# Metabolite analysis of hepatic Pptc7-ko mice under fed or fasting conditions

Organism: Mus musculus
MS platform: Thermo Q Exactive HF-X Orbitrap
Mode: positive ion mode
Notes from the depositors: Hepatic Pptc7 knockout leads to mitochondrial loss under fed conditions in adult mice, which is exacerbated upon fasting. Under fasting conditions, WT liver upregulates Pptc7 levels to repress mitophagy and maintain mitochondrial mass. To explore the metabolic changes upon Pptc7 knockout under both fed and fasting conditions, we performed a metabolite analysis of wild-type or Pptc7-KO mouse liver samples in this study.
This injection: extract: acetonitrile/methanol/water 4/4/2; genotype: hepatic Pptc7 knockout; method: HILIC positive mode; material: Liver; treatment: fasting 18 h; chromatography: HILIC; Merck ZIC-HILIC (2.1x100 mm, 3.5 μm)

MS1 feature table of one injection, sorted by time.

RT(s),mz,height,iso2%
617,251.156,3.1e5,-
617,88.076,2.2e6,-
617,222.055,1.4e6,-
617,372.083,6.6e5,-
617,144.982,4.8e5,-
617,129.102,4.4e5,-
617,206.077,3.3e5,-
617,708.511,2.8e5,-
618,211.012,3.0e6,-
618,316.982,2.6e6,-
618,185.959,2.1e6,-
618,332.956,1.0e6,-
618,610.975,8.7e5,-
618,225.207,8.4e5,-
618,479.952,7.0e5,-
618,114.055,6.0e5,-
618,804.550,5.2e5,-
618,626.949,5.1e5,-
618,203.139,4.4e5,-
618,786.599,4.1e5,-
618,756.552,3.9e5,-
618,186.995,2.7e5,-
618,86.060,3.4e6,-
618,133.069,3.0e6,-
618,463.978,1.9e6,14
618,360.201,1.3e6,-
618,157.061,1.3e6,-
618,197.089,9.1e5,-
618,245.149,7.4e5,-
618,781.553,5.3e5,-
618,184.073,4.9e5,-
618,757.971,3.8e5,-
618,178.107,3.5e5,-
618,147.076,3.2e5,-
618,68.050,3.0e5,-
619,688.113,3.0e6,6
619,247.129,9.1e5,-
619,400.132,8.2e5,-
619,378.150,7.8e5,-
619,710.095,4.8e5,-
619,649.104,4.3e5,-
619,704.081,3.2e5,-
619,316.211,2.9e5,-
619,111.055,2.6e5,-
619,105.043,3.4e6,-
619,88.076,2.5e6,-
619,664.116,1.2e6,-
619,371.113,1.1e6,-
619,70.066,9.7e5,-
619,161.092,8.4e5,-
619,246.144,5.0e5,-
619,100.040,3.7e5,-
619,247.093,2.9e5,-
620,102.055,3.4e6,-
620,74.061,2.7e6,-
620,86.097,7.3e5,-
620,382.170,6.1e5,-
620,97.076,4.7e5,-
620,138.055,3.4e5,-
620,234.087,3.1e5,-
621,101.071,6.7e5,-
621,359.203,6.5e5,-
621,340.175,2.3e6,-
621,838.163,1.7e6,9
621,91.059,8.7e5,-
621,257.124,6.9e5,-
622,374.217,6.3e5,-
622,145.097,5.7e5,-
622,245.074,4.1e5,-
622,518.274,3.2e5,-
622,255.097,3.2e6,-
622,386.216,1.1e6,-
622,766.515,8.4e5,20
623,138.058,1.2e6,-
623,201.933,1.2e6,-
623,126.103,1.1e6,-
623,140.068,7.3e5,-
623,79.990,6.3e5,-
623,171.981,6.2e5,-
623,187.958,3.4e5,-
623,344.279,2.8e5,-
623,131.081,1.7e6,-
623,367.143,1.3e6,-
623,752.500,7.1e5,-
623,170.092,6.1e5,-
623,134.019,6.0e5,-
623,246.079,4.6e5,-
623,332.038,3.2e5,-
624,276.126,1.6e6,-
624,721.506,1.2e6,14
624,157.170,3.1e5,-
625,162.112,1.6e6,-
625,100.087,1.2e6,-
625,473.264,4.4e5,-
625,217.118,3.7e5,-
625,194.117,3.1e5,-
626,126.103,1.1e6,-
626,244.263,3.1e5,-
627,310.056,1.7e6,-
627,326.107,1.5e6,-
627,290.086,1.2e6,-
627,348.089,5.4e5,-
627,182.031,4.5e5,-
627,665.459,3.3e5,-
627,322.106,1.4e6,-
627,131.980,1.2e6,-
627,132.449,8.9e5,-
627,131.707,8.7e5,-
627,419.143,8.0e5,-
627,308.098,6.1e5,-
627,349.117,5.7e5,-
627,148.079,4.6e5,-
627,457.111,4.5e5,-
627,441.125,3.7e5,-
627,132.854,2.7e5,-
628,211.012,3.0e6,-
628,316.982,2.8e6,-
628,479.952,8.9e5,-
628,824.147,6.2e5,-
628,781.554,5.5e5,-
628,87.079,4.7e5,-
628,230.044,3.0e5,-
628,344.088,2.9e5,-
628,131.705,1.4e6,-
628,332.956,1.3e6,-
628,292.175,1.2e6,-
628,201.933,1.1e6,-
628,285.127,8.3e5,-
628,190.129,5.3e5,-
628,264.142,5.1e5,-
628,248.112,4.5e5,-
628,796.525,3.4e5,-
629,297.111,1.0e6,-
629,176.040,5.5e5,-
629,72.056,4.4e5,-
629,177.074,4.2e5,-
629,398.206,3.3e5,-
629,195.085,3.2e5,-
629,210.054,1.0e6,-
629,115.050,4.8e5,-
629,131.306,3.7e5,-
630,249.152,1.7e6,-
630,546.280,4.5e5,-
630,248.050,4.1e5,-
631,663.453,2.8e6,-
631,332.206,2.1e6,-
631,794.522,1.7e6,-
631,204.086,1.6e6,-
631,144.065,1.6e6,-
631,267.137,6.4e5,-
631,132.156,4.2e5,-
631,252.992,3.5e5,-
631,226.068,3.0e6,-
631,265.085,4.6e5,-
631,278.141,4.4e5,-
632,176.128,1.3e6,-
632,143.081,8.8e5,-
632,227.125,7.0e5,-
632,406.070,5.6e5,-
632,132.450,4.1e5,-
632,380.111,3.0e5,-
633,88.076,3.1e6,-
633,384.088,2.7e6,6
633,105.043,2.3e6,-
633,234.034,1.3e6,-
633,217.118,8.3e5,-
633,470.047,5.2e5,-
633,401.116,4.8e5,-
633,708.511,4.5e5,-
633,231.145,4.3e5,-
633,828.549,4.2e5,-
633,423.098,4.1e5,-
633,376.232,3.1e5,-
633,750.520,2.6e5,-
633,130.050,1.6e6,-
633,172.060,4.2e5,-
633,148.060,3.5e5,-
634,190.071,2.9e6,-
634,191.102,1.3e6,-
634,228.026,7.3e5,-
634,174.112,6.4e5,-
634,685.434,5.5e5,-
634,261.144,4.3e5,-
634,290.029,2.9e5,-
634,463.122,2.9e5,-
634,262.111,2.6e5,-
634,251.069,3.0e6,-
634,233.113,1.2e6,-
634,283.083,1.1e6,-
634,198.069,8.9e5,-
634,441.141,8.0e5,-
634,832.113,6.6e5,-
634,152.118,5.6e5,-
634,374.216,4.3e5,-
634,384.114,3.1e5,-
634,120.048,2.9e5,-
634,289.118,2.9e5,-
634,234.077,2.7e5,-
634,868.173,2.7e5,-
635,810.131,3.5e6,9
